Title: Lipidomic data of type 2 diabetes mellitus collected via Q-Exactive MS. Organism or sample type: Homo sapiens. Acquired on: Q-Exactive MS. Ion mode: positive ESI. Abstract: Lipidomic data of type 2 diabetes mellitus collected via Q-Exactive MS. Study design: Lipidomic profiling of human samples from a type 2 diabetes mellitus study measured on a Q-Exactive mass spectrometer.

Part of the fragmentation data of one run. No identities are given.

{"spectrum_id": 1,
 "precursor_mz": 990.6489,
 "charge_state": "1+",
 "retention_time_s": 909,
 "mz_values": [86.097,125.000,184.073,796.620,797.624],
 "intensity_values": [0.170,0.093,1.000,0.294,0.053]}

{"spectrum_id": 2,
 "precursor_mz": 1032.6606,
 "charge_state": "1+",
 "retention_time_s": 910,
 "mz_values": [86.097,125.000,184.073,838.630,839.634],
 "intensity_values": [0.172,0.104,1.000,0.299,0.051]}

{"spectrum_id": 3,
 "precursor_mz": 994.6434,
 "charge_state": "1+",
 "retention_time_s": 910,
 "mz_values": [86.097,125.000,184.073,800.615,801.618],
 "intensity_values": [0.170,0.094,1.000,0.284,0.055]}

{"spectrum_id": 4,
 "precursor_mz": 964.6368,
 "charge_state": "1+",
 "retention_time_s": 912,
 "mz_values": [86.097,125.000,184.073,770.605,771.610],
 "intensity_values": [0.158,0.098,1.000,0.258,0.071]}

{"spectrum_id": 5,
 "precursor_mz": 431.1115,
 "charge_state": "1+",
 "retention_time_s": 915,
 "mz_values": [92.020,116.968,134.978,165.091,195.036,237.083],
 "intensity_values": [0.110,0.956,0.061,0.086,1.000,0.751]}

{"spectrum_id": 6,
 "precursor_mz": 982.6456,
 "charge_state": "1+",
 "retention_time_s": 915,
 "mz_values": [86.097,125.000,184.073,788.615,789.618],
 "intensity_values": [0.163,0.097,1.000,0.263,0.058]}

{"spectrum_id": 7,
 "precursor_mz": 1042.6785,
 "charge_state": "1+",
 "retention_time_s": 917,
 "mz_values": [86.097,124.999,184.073,596.558,848.653,849.652],
 "intensity_values": [0.117,0.107,1.000,0.058,0.314,0.073]}

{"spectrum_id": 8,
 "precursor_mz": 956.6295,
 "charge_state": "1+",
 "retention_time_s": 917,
 "mz_values": [86.097,125.000,184.073,762.599,763.604],
 "intensity_values": [0.141,0.087,1.000,0.247,0.049]}

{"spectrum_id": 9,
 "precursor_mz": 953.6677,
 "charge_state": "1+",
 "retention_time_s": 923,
 "mz_values": [86.097,125.000,184.073,759.636],
 "intensity_values": [0.150,0.086,1.000,0.167]}

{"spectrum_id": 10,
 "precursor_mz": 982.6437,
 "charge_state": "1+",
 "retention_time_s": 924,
 "mz_values": [86.097,125.000,184.073,788.615,789.618],
 "intensity_values": [0.146,0.094,1.000,0.273,0.063]}

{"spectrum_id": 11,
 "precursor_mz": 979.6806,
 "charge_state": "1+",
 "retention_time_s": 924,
 "mz_values": [86.097,125.000,184.073,785.653],
 "intensity_values": [0.148,0.088,1.000,0.159]}

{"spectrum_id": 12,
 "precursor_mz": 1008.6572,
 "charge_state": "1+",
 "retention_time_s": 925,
 "mz_values": [86.097,125.000,184.073,185.077,814.630,815.633],
 "intensity_values": [0.179,0.113,1.000,0.065,0.245,0.055]}

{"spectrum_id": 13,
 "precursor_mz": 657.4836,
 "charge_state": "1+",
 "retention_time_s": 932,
 "mz_values": [72.947,73.054,73.058,95.086,242.248,280.264,281.268,298.274,320.255,321.257,358.230,618.543,619.546,620.550,621.551],
 "intensity_values": [0.076,0.046,0.043,0.068,0.084,0.134,0.069,0.132,0.296,0.124,0.062,1.000,0.702,0.354,0.079]}

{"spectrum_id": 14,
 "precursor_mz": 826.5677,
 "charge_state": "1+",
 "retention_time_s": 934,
 "mz_values": [86.097,116.968,125.000,184.073,185.077,195.036],
 "intensity_values": [0.176,0.110,0.108,1.000,0.089,0.150]}

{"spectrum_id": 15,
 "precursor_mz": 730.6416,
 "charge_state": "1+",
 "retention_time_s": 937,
 "mz_values": [184.073,536.612,537.615],
 "intensity_values": [0.126,1.000,0.158]}

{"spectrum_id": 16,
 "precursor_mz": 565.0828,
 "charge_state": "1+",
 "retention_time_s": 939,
 "mz_values": [89.060,116.968,195.036,268.950,282.278,310.309,310.995,329.006,371.054],
 "intensity_values": [0.044,0.640,1.000,0.072,0.062,0.040,0.045,0.102,0.663]}

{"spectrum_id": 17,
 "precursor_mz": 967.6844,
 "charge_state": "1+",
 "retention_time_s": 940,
 "mz_values": [86.097,125.000,184.073,773.649],
 "intensity_values": [0.155,0.086,1.000,0.134]}

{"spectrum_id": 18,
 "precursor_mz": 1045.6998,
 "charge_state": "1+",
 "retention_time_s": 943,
 "mz_values": [86.097,125.000,184.073,185.077,850.668,851.671],
 "intensity_values": [0.174,0.119,1.000,0.058,0.192,0.178]}

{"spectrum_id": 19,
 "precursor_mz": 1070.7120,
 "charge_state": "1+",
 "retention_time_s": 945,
 "mz_values": [86.097,125.000,184.073,876.683,877.685],
 "intensity_values": [0.176,0.104,1.000,0.313,0.068]}

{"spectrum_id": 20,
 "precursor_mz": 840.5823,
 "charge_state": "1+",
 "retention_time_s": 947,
 "mz_values": [116.968,184.073,195.036],
 "intensity_values": [0.674,0.186,1.000]}

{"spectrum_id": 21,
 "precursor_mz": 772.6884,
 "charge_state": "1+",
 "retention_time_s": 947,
 "mz_values": [86.097,116.968,184.073,195.036,237.083,284.331,536.612,537.616],
 "intensity_values": [0.071,0.125,0.414,0.145,0.118,0.041,1.000,0.149]}

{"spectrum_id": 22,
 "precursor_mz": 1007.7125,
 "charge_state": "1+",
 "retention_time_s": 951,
 "mz_values": [86.097,125.000,184.073,813.683],
 "intensity_values": [0.146,0.099,1.000,0.172]}

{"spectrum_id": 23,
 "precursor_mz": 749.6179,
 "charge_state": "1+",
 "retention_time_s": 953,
 "mz_values": [59.061,60.082,86.097,92.019,125.000,184.073,185.078,749.613],
 "intensity_values": [0.071,0.209,0.161,0.053,0.087,1.000,0.077,0.058]}

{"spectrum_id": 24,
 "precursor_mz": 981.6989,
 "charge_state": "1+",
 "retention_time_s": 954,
 "mz_values": [86.097,125.000,184.073,787.668],
 "intensity_values": [0.142,0.093,1.000,0.163]}

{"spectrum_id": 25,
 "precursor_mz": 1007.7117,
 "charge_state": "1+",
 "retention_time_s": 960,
 "mz_values": [86.097,125.000,184.073,813.683],
 "intensity_values": [0.148,0.102,1.000,0.189]}

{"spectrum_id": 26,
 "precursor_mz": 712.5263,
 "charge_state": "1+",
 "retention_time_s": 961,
 "mz_values": [67.055,81.070,95.086,378.261,395.257,676.548,677.551,712.524],
 "intensity_values": [0.024,0.024,0.027,0.070,0.025,0.588,0.101,1.000]}

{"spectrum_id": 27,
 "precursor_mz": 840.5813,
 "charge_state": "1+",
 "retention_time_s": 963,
 "mz_values": [86.097,116.968,125.000,184.073,185.077,195.036,348.266,646.553,647.556],
 "intensity_values": [0.124,0.846,0.083,0.742,0.043,1.000,0.054,0.297,0.054]}

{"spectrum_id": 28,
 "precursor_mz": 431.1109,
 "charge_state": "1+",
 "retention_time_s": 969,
 "mz_values": [116.968,134.978,195.036,237.083],
 "intensity_values": [0.949,0.073,1.000,0.790]}

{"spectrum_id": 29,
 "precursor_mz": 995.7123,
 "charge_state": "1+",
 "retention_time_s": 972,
 "mz_values": [86.097,125.000,184.073,801.683,802.686],
 "intensity_values": [0.142,0.092,1.000,0.172,0.041]}

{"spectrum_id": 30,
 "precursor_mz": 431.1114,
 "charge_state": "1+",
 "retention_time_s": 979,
 "mz_values": [116.968,134.978,195.036,237.082],
 "intensity_values": [0.886,0.057,1.000,0.760]}
